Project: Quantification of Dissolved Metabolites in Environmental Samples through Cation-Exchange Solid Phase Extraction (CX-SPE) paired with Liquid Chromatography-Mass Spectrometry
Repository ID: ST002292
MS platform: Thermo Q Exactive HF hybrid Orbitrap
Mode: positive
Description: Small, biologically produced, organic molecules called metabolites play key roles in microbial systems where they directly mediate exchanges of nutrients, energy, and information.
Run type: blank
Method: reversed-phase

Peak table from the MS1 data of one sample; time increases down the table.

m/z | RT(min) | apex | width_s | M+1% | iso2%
253.086 | 8.47 | 5.6e4 | 4 | - | -
266.885 | 8.47 | 5.4e4 | 102 | - | -
102.092 | 8.48 | 1.5e5 | 8 | - | -
331.133 | 8.50 | 1.4e5 | 4 | 32 | -
412.176 | 8.50 | 7.7e4 | 4 | - | -
470.233 | 8.50 | 8.0e4 | 6 | 41 | -
201.560 | 8.51 | 1.0e5 | 8 | - | -
191.107 | 8.52 | 1.2e5 | 7 | - | -
102.027 | 8.52 | 9.2e4 | 2 | - | -
125.038 | 8.53 | 1.7e5 | 266 | - | -
255.102 | 8.53 | 1.2e5 | 3 | - | -
199.169 | 8.54 | 6.4e4 | 5 | - | -
237.091 | 8.55 | 1.1e5 | 4 | - | -
102.028 | 8.55 | 9.9e4 | 5 | - | -
285.045 | 8.55 | 5.5e4 | 12 | - | -
246.149 | 8.56 | 1.1e5 | 3 | - | -
284.041 | 8.56 | 3.8e5 | 12 | - | -
94.547 | 8.56 | 9.0e4 | 3 | - | -
341.233 | 8.56 | 6.6e4 | 4 | - | -
328.164 | 8.56 | 5.3e4 | 3 | - | -
311.186 | 8.57 | 1.4e5 | 9 | - | -
376.270 | 8.57 | 2.3e5 | 5 | 20 | -
126.990 | 8.57 | 7.8e4 | 99 | - | -
295.227 | 8.58 | 2.2e5 | 6 | 22 | -
277.216 | 8.58 | 9.9e4 | 6 | - | -
279.138 | 8.58 | 9.4e4 | 3 | - | -
323.222 | 8.58 | 5.9e4 | 6 | - | -
271.003 | 8.59 | 1.4e5 | 9 | - | -
320.165 | 8.59 | 8.6e4 | 4 | - | -
381.225 | 8.59 | 5.6e4 | 5 | - | -
183.091 | 8.59 | 9.3e4 | 3 | - | -
456.218 | 8.59 | 6.5e4 | 8 | - | -
245.175 | 8.60 | 2.5e5 | 3 | 15 | -
365.175 | 8.60 | 9.1e4 | 3 | - | -
114.039 | 8.60 | 8.0e4 | 47 | - | -
203.605 | 8.61 | 1.2e5 | 3 | 27 | -
227.164 | 8.61 | 9.0e4 | 3 | - | -
102.028 | 8.63 | 1.2e5 | 5 | - | -
335.128 | 8.63 | 9.0e4 | 3 | - | -
400.139 | 8.63 | 5.7e4 | 3 | - | -
333.206 | 8.63 | 5.6e4 | 5 | - | -
455.096 | 8.63 | 9.8e4 | 3 | - | -
450.140 | 8.64 | 2.8e5 | 4 | 22 | -
478.171 | 8.64 | 1.4e5 | 4 | 28 | -
241.086 | 8.64 | 8.8e4 | 23 | - | -
201.589 | 8.64 | 6.1e4 | 3 | - | -
351.217 | 8.64 | 5.4e4 | 4 | - | -
233.154 | 8.65 | 1.8e5 | 3 | 19 | -
182.033 | 8.66 | 7.5e4 | 299 | - | -
95.050 | 8.67 | 3.5e5 | 2 | - | -
102.092 | 8.67 | 1.4e5 | 7 | - | -
181.014 | 8.67 | 5.1e4 | 7 | - | -
183.081 | 8.68 | 1.6e5 | 3 | - | -
122.539 | 8.68 | 5.9e4 | 5 | - | -
277.180 | 8.69 | 6.8e4 | 3 | - | -
277.084 | 8.69 | 1.2e5 | 3 | - | -
188.055 | 8.69 | 8.7e4 | 2 | - | -
319.133 | 8.69 | 7.1e4 | 4 | - | -
470.233 | 8.69 | 5.7e4 | 6 | - | -
194.554 | 8.70 | 9.3e4 | 3 | - | -
375.102 | 8.70 | 8.8e4 | 3 | - | -
380.081 | 8.70 | 7.7e4 | 3 | - | -
343.296 | 8.70 | 1.7e5 | 3 | 21 | -
222.979 | 8.72 | 6.4e4 | 31 | - | -
334.144 | 8.72 | 5.1e4 | 8 | - | -
412.237 | 8.73 | 6.1e4 | 3 | - | -
432.239 | 8.73 | 5.2e4 | 2 | - | -
297.243 | 8.74 | 3.6e5 | 3 | 20 | -
227.136 | 8.74 | 3.5e5 | 3 | 33 | -
279.232 | 8.74 | 2.6e5 | 3 | 20 | -
355.246 | 8.74 | 1.1e5 | 3 | 27 | -
102.027 | 8.74 | 8.0e4 | 3 | - | -
102.092 | 8.74 | 1.7e5 | 8 | - | -
315.253 | 8.74 | 1.3e5 | 3 | - | -
199.081 | 8.74 | 7.0e4 | 3 | - | -
418.238 | 8.74 | 6.7e4 | 8 | 33 | -
206.623 | 8.74 | 6.6e4 | 4 | - | -
292.191 | 8.75 | 8.8e4 | 3 | - | -
178.568 | 8.75 | 7.0e4 | 5 | - | -
158.986 | 8.75 | 6.8e4 | 199 | - | -
318.116 | 8.75 | 5.3e4 | 3 | - | -
181.014 | 8.75 | 5.1e4 | 4 | - | -
253.086 | 8.75 | 3.2e5 | 3 | 19 | -
149.060 | 8.75 | 1.3e5 | 5 | - | -
207.560 | 8.75 | 9.9e4 | 3 | 32 | -
121.029 | 8.75 | 7.0e4 | 7 | - | -
335.128 | 8.76 | 1.1e5 | 4 | 32 | -
269.154 | 8.77 | 1.1e5 | 3 | - | -
426.207 | 8.77 | 7.3e4 | 9 | - | -
171.006 | 8.78 | 2.6e5 | 375 | - | -
353.215 | 8.78 | 9.7e4 | 4 | - | -
181.014 | 8.80 | 5.3e4 | 4 | - | -
399.211 | 8.81 | 1.6e5 | 3 | 29 | -
387.108 | 8.81 | 9.0e4 | 3 | - | -
308.259 | 8.83 | 1.4e5 | 11 | 23 | -
122.539 | 8.83 | 5.5e4 | 12 | - | -
331.191 | 8.84 | 1.2e5 | 4 | - | -
230.248 | 8.84 | 1.2e5 | 9 | - | -
167.549 | 8.85 | 1.5e5 | 60 | - | -
104.532 | 8.85 | 9.3e4 | 115 | - | -
194.554 | 8.85 | 6.4e4 | 4 | - | -
376.270 | 8.85 | 7.0e4 | 6 | - | -
102.092 | 8.86 | 1.5e5 | 2 | - | -
94.546 | 8.87 | 1.4e5 | 17 | - | -
181.014 | 8.87 | 5.1e4 | 8 | - | -
442.202 | 8.87 | 5.9e4 | 5 | - | -
294.197 | 8.87 | 5.4e4 | 6 | - | -
197.154 | 8.87 | 5.2e4 | 14 | - | -
192.062 | 8.88 | 1.7e5 | 404 | - | -
217.123 | 8.88 | 6.6e4 | 9 | - | -
178.991 | 8.89 | 6.9e4 | 175 | - | -
95.050 | 8.90 | 3.6e5 | 7 | - | -
346.057 | 8.90 | 5.2e4 | 3 | - | -
102.092 | 8.91 | 1.7e5 | 3 | - | -
339.153 | 8.92 | 1.9e5 | 7 | 26 | -
102.041 | 8.92 | 1.3e5 | 18 | - | -
92.523 | 8.93 | 5.1e4 | 31 | - | -
193.102 | 8.94 | 1.5e5 | 3 | - | -
390.155 | 8.94 | 6.2e4 | 7 | - | -
192.096 | 8.94 | 3.9e5 | 3 | 13 | -
359.243 | 8.94 | 1.7e5 | 3 | 26 | -
134.090 | 8.94 | 7.1e4 | 3 | - | -
136.101 | 8.94 | 5.4e4 | 3 | - | -
313.179 | 8.95 | 1.4e5 | 3 | - | -
315.188 | 8.95 | 1.2e5 | 3 | - | -
207.607 | 8.95 | 9.5e4 | 5 | - | -
268.180 | 8.95 | 5.8e4 | 3 | - | -
307.097 | 8.95 | 7.8e4 | 3 | - | -
187.094 | 8.95 | 6.9e4 | 5 | - | -
305.207 | 8.96 | 7.0e4 | 43 | - | -
433.184 | 8.96 | 1.1e5 | 6 | - | -
362.124 | 8.96 | 9.4e4 | 8 | - | -
502.223 | 8.96 | 5.6e4 | 4 | - | -
181.014 | 8.96 | 5.2e4 | 3 | - | -
207.175 | 8.97 | 1.4e5 | 5 | - | -
382.165 | 8.97 | 5.2e4 | 4 | - | -
319.133 | 8.97 | 2.7e5 | 4 | 23 | -
219.117 | 8.97 | 1.1e5 | 3 | - | -
265.123 | 8.98 | 2.9e5 | 4 | 23 | -
498.120 | 8.98 | 6.0e4 | 4 | 50 | -
283.133 | 8.99 | 2.1e5 | 4 | 26 | -
475.214 | 8.99 | 1.1e5 | 7 | - | -
202.070 | 8.99 | 9.6e4 | 3 | - | -
122.556 | 8.99 | 6.5e4 | 4 | - | -
215.583 | 8.99 | 7.2e4 | 3 | - | -
172.043 | 9.00 | 6.3e4 | 3 | - | -
195.070 | 9.00 | 3.1e5 | 3 | 22 | -
183.989 | 9.01 | 5.1e4 | 8 | - | -
95.050 | 9.02 | 3.4e5 | 10 | - | -
102.092 | 9.02 | 1.4e5 | 7 | - | -
102.028 | 9.02 | 1.2e5 | 18 | - | -
318.281 | 9.02 | 9.4e4 | 3 | - | -
153.993 | 9.03 | 6.5e4 | 287 | - | -
437.044 | 9.04 | 9.3e4 | 9 | - | -
348.160 | 9.04 | 7.4e4 | 7 | - | -
181.014 | 9.04 | 5.2e4 | 3 | - | -
255.102 | 9.04 | 6.6e4 | 4 | - | -
94.546 | 9.06 | 1.4e5 | 16 | - | -
208.615 | 9.07 | 1.1e5 | 5 | - | -
122.556 | 9.07 | 5.4e4 | 6 | - | -
209.190 | 9.08 | 1.8e5 | 5 | - | -
255.196 | 9.08 | 7.3e4 | 5 | - | -
188.102 | 9.08 | 5.6e4 | 4 | - | -
426.207 | 9.09 | 7.1e4 | 4 | - | -
196.152 | 9.09 | 6.1e4 | 17 | - | -
209.077 | 9.09 | 1.3e5 | 24 | - | -
281.117 | 9.09 | 5.2e4 | 3 | - | -
188.564 | 9.10 | 3.7e5 | 13 | - | -
272.259 | 9.10 | 9.6e4 | 8 | - | -
254.212 | 9.10 | 6.8e4 | 3 | - | -
301.285 | 9.10 | 5.3e4 | 3 | - | -
272.222 | 9.10 | 1.6e5 | 4 | 15 | -
222.981 | 9.10 | 5.6e4 | 4 | - | -
537.176 | 9.10 | 5.4e4 | 4 | - | -
94.546 | 9.12 | 1.3e5 | 11 | - | -
102.092 | 9.12 | 1.5e5 | 8 | - | -
181.014 | 9.12 | 5.5e4 | 7 | - | -
227.064 | 9.13 | 6.4e4 | 13 | - | -
460.212 | 9.13 | 1.3e5 | 3 | 26 | -
234.185 | 9.13 | 8.8e4 | 8 | - | -
440.063 | 9.14 | 7.4e4 | 4 | - | -
259.191 | 9.15 | 9.3e4 | 3 | - | -
210.612 | 9.15 | 7.5e4 | 3 | - | -
379.191 | 9.15 | 5.5e4 | 2 | - | -
122.538 | 9.15 | 5.1e4 | 5 | - | -
287.164 | 9.15 | 7.3e4 | 4 | - | -
261.149 | 9.16 | 1.3e5 | 4 | - | -
259.166 | 9.16 | 6.5e4 | 5 | - | -
318.301 | 9.18 | 8.3e4 | 3 | - | -
111.021 | 9.18 | 3.9e5 | 25 | - | -
440.171 | 9.18 | 1.9e5 | 5 | 25 | -
289.176 | 9.18 | 1.1e5 | 5 | - | -
453.174 | 9.18 | 1.1e5 | 4 | 26 | -
102.088 | 9.18 | 5.9e4 | 3 | - | -
208.099 | 9.18 | 5.1e4 | 4 | - | -
331.133 | 9.19 | 2.8e5 | 5 | - | -
431.192 | 9.19 | 1.6e5 | 3 | 22 | -
476.250 | 9.19 | 1.5e5 | 3 | - | -
448.218 | 9.19 | 3.4e5 | 4 | 22 | -
295.191 | 9.19 | 1.6e5 | 5 | 17 | -
